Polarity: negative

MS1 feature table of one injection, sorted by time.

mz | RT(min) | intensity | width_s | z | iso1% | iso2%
366.717 | 18.30 | 1.7e1 | 7 | - | - | -
506.609 | 18.30 | 1.0e1 | 10 | - | - | -
519.623 | 18.33 | 1.4e1 | 6 | - | - | -
189.895 | 18.33 | 9.1e0 | 9 | - | - | -
710.572 | 18.35 | 1.1e1 | 8 | - | - | -
667.518 | 18.35 | 1.0e1 | 7 | - | - | -
392.827 | 18.37 | 1.8e1 | 8 | - | - | -
247.942 | 18.37 | 1.6e1 | 13 | - | - | -
137.009 | 18.37 | 1.3e1 | 11 | - | - | -
299.790 | 18.38 | 2.2e1 | 9 | - | - | -
320.762 | 18.38 | 1.6e1 | 10 | - | - | -
402.708 | 18.38 | 1.5e1 | 9 | - | - | -
393.822 | 18.38 | 1.5e1 | 6 | - | - | -
356.723 | 18.38 | 1.2e1 | 7 | - | - | -
597.566 | 18.38 | 9.1e0 | 7 | - | - | -
702.518 | 18.38 | 8.1e0 | 7 | - | - | -
142.899 | 18.40 | 1.6e1 | 26 | - | - | -
233.824 | 18.40 | 1.0e1 | 11 | - | - | -
367.733 | 18.40 | 7.6e0 | 9 | - | - | -
640.623 | 18.43 | 7.5e0 | 7 | - | - | -
122.972 | 18.45 | 1.9e1 | 6 | - | - | -
358.720 | 18.47 | 1.9e1 | 10 | - | - | -
508.620 | 18.49 | 1.0e1 | 8 | - | - | -
520.684 | 18.49 | 5.1e0 | 11 | - | - | -
216.832 | 18.50 | 1.7e1 | 18 | - | - | -
390.829 | 18.50 | 1.5e1 | 19 | - | - | -
246.858 | 18.50 | 1.3e1 | 15 | - | - | -
217.830 | 18.54 | 1.7e1 | 13 | - | - | -
190.890 | 18.54 | 1.6e1 | 22 | - | - | -
394.712 | 18.54 | 9.1e0 | 5 | - | - | -
125.872 | 18.54 | 5.1e0 | 9 | - | - | -
137.012 | 18.55 | 1.7e1 | 10 | - | - | -
394.831 | 18.57 | 2.0e1 | 31 | - | - | -
364.728 | 18.57 | 1.7e1 | 11 | - | - | -
220.829 | 18.57 | 1.4e1 | 4 | - | - | -
188.886 | 18.57 | 9.1e0 | 9 | - | - | -
547.616 | 18.57 | 7.0e0 | 11 | - | - | -
348.872 | 18.57 | 6.4e0 | 7 | - | - | -
318.778 | 18.59 | 1.0e1 | 8 | - | - | -
401.802 | 18.59 | 9.8e0 | 5 | - | - | -
178.856 | 18.59 | 9.1e0 | 8 | - | - | -
184.890 | 18.60 | 8.1e0 | 29 | - | - | -
300.784 | 18.62 | 2.1e1 | 10 | - | - | -
298.787 | 18.62 | 1.7e1 | 11 | - | - | -
103.922 | 18.62 | 1.6e1 | 11 | - | - | -
454.684 | 18.62 | 1.2e1 | 6 | - | - | -
617.624 | 18.62 | 6.1e0 | 8 | - | - | -
247.938 | 18.64 | 2.4e1 | 19 | - | - | -
188.890 | 18.64 | 1.1e1 | 9 | - | - | -
401.807 | 18.64 | 7.1e0 | 9 | - | - | -
352.858 | 18.66 | 1.3e1 | 8 | - | - | -
309.792 | 18.67 | 1.5e1 | 14 | - | - | -
146.941 | 18.67 | 1.3e1 | 5 | - | - | -
512.609 | 18.67 | 1.1e1 | 10 | - | - | -
116.927 | 18.67 | 6.0e0 | 11 | - | - | -
300.780 | 18.69 | 1.3e1 | 9 | - | - | -
365.725 | 18.69 | 1.1e1 | 8 | - | - | -
291.766 | 18.69 | 4.1e0 | 7 | - | - | -
389.827 | 18.71 | 7.7e0 | 10 | - | - | -
299.782 | 18.72 | 1.8e1 | 10 | - | - | -
540.613 | 18.72 | 7.1e0 | 4 | - | - | -
212.827 | 18.74 | 8.1e0 | 5 | - | - | -
590.576 | 18.74 | 7.1e0 | 14 | - | - | -
316.757 | 18.74 | 6.1e0 | 15 | - | - | -
264.832 | 18.74 | 6.1e0 | 7 | - | - | -
665.634 | 18.76 | 6.1e0 | 6 | - | - | -
166.892 | 18.77 | 1.0e1 | 16 | - | - | -
403.808 | 18.77 | 8.1e0 | 5 | - | - | -
322.771 | 18.79 | 1.1e1 | 11 | - | - | -
404.714 | 18.79 | 9.1e0 | 8 | - | - | -
358.725 | 18.81 | 1.5e1 | 6 | - | - | -
525.721 | 18.81 | 7.9e0 | 7 | - | - | -
434.676 | 18.81 | 6.1e0 | 8 | - | - | -
458.758 | 18.81 | 5.5e0 | 6 | - | - | -
188.895 | 18.81 | 5.1e0 | 7 | - | - | -
137.009 | 18.83 | 1.4e1 | 8 | - | - | -
365.720 | 18.83 | 8.1e0 | 10 | - | - | -
427.676 | 18.83 | 4.1e0 | 9 | - | - | -
394.834 | 18.84 | 1.6e1 | 10 | - | - | -
146.936 | 18.84 | 1.5e1 | 32 | - | - | -
391.826 | 18.84 | 1.1e1 | 6 | - | - | -
218.829 | 18.84 | 1.1e1 | 6 | - | - | -
217.831 | 18.86 | 1.1e1 | 8 | - | - | -
312.791 | 18.86 | 1.0e1 | 8 | - | - | -
450.658 | 18.86 | 8.9e0 | 9 | - | - | -
580.598 | 18.86 | 7.1e0 | 7 | - | - | -
125.876 | 18.86 | 4.1e0 | 10 | - | - | -
219.828 | 18.88 | 9.1e0 | 17 | - | - | -
242.864 | 18.88 | 5.6e0 | 8 | - | - | -
566.624 | 18.88 | 4.1e0 | 9 | - | - | -
363.725 | 18.89 | 1.0e1 | 9 | - | - | -
388.824 | 18.89 | 9.0e0 | 9 | - | - | -
299.790 | 18.91 | 1.4e1 | 12 | - | - | -
298.789 | 18.91 | 1.4e1 | 9 | - | - | -
678.593 | 18.91 | 8.1e0 | 6 | - | - | -
398.831 | 18.91 | 7.1e0 | 10 | - | - | -
594.581 | 18.91 | 6.1e0 | 8 | - | - | -
397.697 | 18.91 | 5.1e0 | 7 | - | - | -
686.655 | 18.91 | 3.0e0 | 8 | - | - | -
366.742 | 18.93 | 9.1e0 | 6 | - | - | -
247.940 | 18.94 | 1.7e1 | 15 | - | - | -
261.821 | 18.94 | 1.1e1 | 7 | - | - | -
446.685 | 18.94 | 1.0e1 | 5 | - | - | -
361.718 | 18.96 | 1.4e1 | 11 | - | - | -
536.739 | 18.96 | 9.1e0 | 8 | - | - | -
262.828 | 18.96 | 9.0e0 | 7 | - | - | -
367.742 | 18.98 | 6.1e0 | 10 | - | - | -
144.897 | 19.00 | 2.2e1 | 12 | - | - | -
293.776 | 19.00 | 1.1e1 | 7 | - | - | -
591.591 | 19.00 | 8.1e0 | 8 | - | - | -
192.886 | 19.00 | 7.1e0 | 9 | - | - | -
321.867 | 19.00 | 4.1e0 | 9 | - | - | -
260.816 | 19.01 | 4.7e0 | 11 | - | - | -
143.899 | 19.03 | 1.5e1 | 9 | - | - | -
596.575 | 19.03 | 4.8e0 | 13 | - | - | -
390.828 | 19.05 | 1.3e1 | 9 | - | - | -
312.792 | 19.05 | 9.1e0 | 10 | - | - | -
103.923 | 19.05 | 5.5e0 | 11 | - | - | -
422.701 | 19.06 | 5.1e0 | 8 | - | - | -
216.824 | 19.08 | 1.0e1 | 7 | - | - | -
184.894 | 19.08 | 7.1e0 | 6 | - | - | -
214.828 | 19.08 | 7.1e0 | 16 | - | - | -
188.882 | 19.08 | 6.1e0 | 12 | - | - | -
720.612 | 19.08 | 4.1e0 | 7 | - | - | -
214.833 | 19.10 | 9.1e0 | 9 | - | - | -
465.766 | 19.10 | 8.1e0 | 7 | - | - | -
504.600 | 19.10 | 5.1e0 | 7 | - | - | -
303.785 | 19.11 | 2.5e1 | 8 | - | - | -
232.826 | 19.11 | 4.1e0 | 6 | - | - | -
668.594 | 19.11 | 4.1e0 | 5 | - | - | -
396.839 | 19.15 | 1.0e1 | 11 | - | - | -
264.820 | 19.15 | 7.1e0 | 8 | - | - | -
221.838 | 19.15 | 4.1e0 | 9 | - | - | -
143.902 | 19.17 | 1.7e1 | 16 | - | - | -
116.928 | 19.17 | 5.1e0 | 17 | - | - | -
310.786 | 19.18 | 1.7e1 | 8 | - | - | -
324.753 | 19.20 | 6.6e0 | 9 | - | - | -
394.831 | 19.22 | 1.8e1 | 12 | - | - | -
240.863 | 19.22 | 1.3e1 | 10 | - | - | -
521.590 | 19.25 | 4.1e0 | 8 | - | - | -
192.892 | 19.27 | 6.1e0 | 16 | - | - | -
595.618 | 19.27 | 5.1e0 | 8 | - | - | -
245.813 | 19.28 | 9.1e0 | 10 | - | - | -
509.599 | 19.28 | 4.2e0 | 6 | - | - | -
325.761 | 19.28 | 3.0e0 | 9 | - | - | -
300.794 | 19.30 | 2.1e1 | 11 | - | - | -
145.899 | 19.30 | 1.2e1 | 6 | - | - | -
178.858 | 19.30 | 1.1e1 | 6 | - | - | -
166.892 | 19.30 | 6.1e0 | 9 | - | - | -
140.897 | 19.32 | 1.8e1 | 10 | - | - | -
101.966 | 19.32 | 4.1e0 | 8 | - | - | -
216.832 | 19.34 | 1.1e1 | 18 | - | - | -
672.574 | 19.34 | 4.6e0 | 7 | - | - | -
184.892 | 19.35 | 7.1e0 | 9 | - | - | -
116.931 | 19.35 | 4.1e0 | 9 | - | - | -
234.870 | 19.35 | 4.1e0 | 11 | - | - | -
148.905 | 19.37 | 1.5e1 | 4 | - | - | -
301.789 | 19.37 | 1.4e1 | 8 | - | - | -
394.838 | 19.37 | 1.2e1 | 6 | - | - | -
378.711 | 19.37 | 5.7e0 | 8 | - | - | -
364.723 | 19.39 | 1.1e1 | 7 | - | - | -
609.637 | 19.40 | 7.9e0 | 11 | - | - | -
